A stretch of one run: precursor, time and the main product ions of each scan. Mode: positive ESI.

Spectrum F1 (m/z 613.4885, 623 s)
577.458/23
527.213/100
509.203/17
403.988/4
358.068/17
357.067/15
356.071/9
329.124/4
318.226/26
300.214/6
274.909/6
149.044/4
128.953/9
124.938/7

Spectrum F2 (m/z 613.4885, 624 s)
604.790/5
596.274/27
595.506/76
584.791/12
580.174/12
578.310/6
577.552/100
569.288/6
568.239/9
563.367/4
555.348/14
550.418/6
540.439/5
528.232/11
527.333/65
515.186/8
513.368/5
498.327/4
483.270/5
409.281/6
373.945/11
358.047/83
357.025/57
356.065/52
355.131/20
221.013/11
215.218/5
201.146/8

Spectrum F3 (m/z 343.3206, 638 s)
334.881/14
325.213/100
213.107/13
148.999/12

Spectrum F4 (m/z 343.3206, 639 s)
326.205/9
325.218/100
311.184/5
298.354/9
297.249/5
295.246/5
293.191/5
283.102/5
280.246/86
279.281/20
278.144/8
243.105/6
226.237/5

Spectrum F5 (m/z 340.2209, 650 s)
338.356/9
322.255/100
316.252/6
240.136/12
216.097/5
194.139/4

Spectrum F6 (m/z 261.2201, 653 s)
243.198/100
233.213/5
187.126/6
177.114/8
173.117/5
163.101/17
161.110/7
159.089/4
149.086/11
147.078/5
135.054/7
121.055/4

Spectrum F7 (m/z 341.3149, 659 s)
325.258/19
324.220/30
297.196/6
294.178/15
279.204/100
278.196/16
128.073/4

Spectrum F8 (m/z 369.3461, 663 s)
369.351/12
328.081/8
327.077/100
313.116/6
261.067/6
227.046/12
166.078/4
95.085/6

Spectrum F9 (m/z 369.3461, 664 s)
352.105/15
351.261/61
333.288/5
328.009/13
327.024/56
324.342/25
313.142/100
311.141/5
309.254/5
306.209/5
296.258/14
287.110/5
281.064/17
280.157/6
278.190/18
277.316/4
271.232/5
257.206/5
247.306/8
242.251/6
239.178/7
227.064/25
226.069/6
205.145/5
172.189/4

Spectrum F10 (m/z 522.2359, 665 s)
505.213/68
504.313/24
478.222/6
477.275/8
466.220/7
464.309/5
449.144/100
227.098/4

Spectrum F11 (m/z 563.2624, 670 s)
553.564/11
546.405/21
545.476/100
544.456/27
531.177/37
528.287/13
520.340/14
519.261/16
518.539/22
517.621/13
507.203/58
505.271/15
504.313/16
503.480/17
502.756/9
501.794/15
476.063/9
465.308/24
445.752/11
429.389/9
409.246/8
341.249/9
338.202/13
336.255/16
308.161/9
284.730/11
238.009/43
236.146/12

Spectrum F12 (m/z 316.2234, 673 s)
299.119/6
298.313/100
280.839/18
274.109/13
271.208/23
270.284/45
259.995/24
256.249/5
253.123/23
239.114/34
212.090/11
208.191/13
188.072/12
162.037/9
128.085/10
106.119/15

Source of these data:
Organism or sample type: Mus musculus
Instrument: LTQ Orbitrap Velos
Preparation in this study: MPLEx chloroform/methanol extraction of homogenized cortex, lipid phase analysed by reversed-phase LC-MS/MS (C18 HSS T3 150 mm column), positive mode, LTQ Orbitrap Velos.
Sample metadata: strain: C57BL/6J; material: brain cortex; treatment: wild-type West Nile virus; method: LC-MS/MS lipidomics, positive mode, C18 150 mm; extract: MPLEx chloroform/methanol, lipid phase; time: 4 days
Dataset: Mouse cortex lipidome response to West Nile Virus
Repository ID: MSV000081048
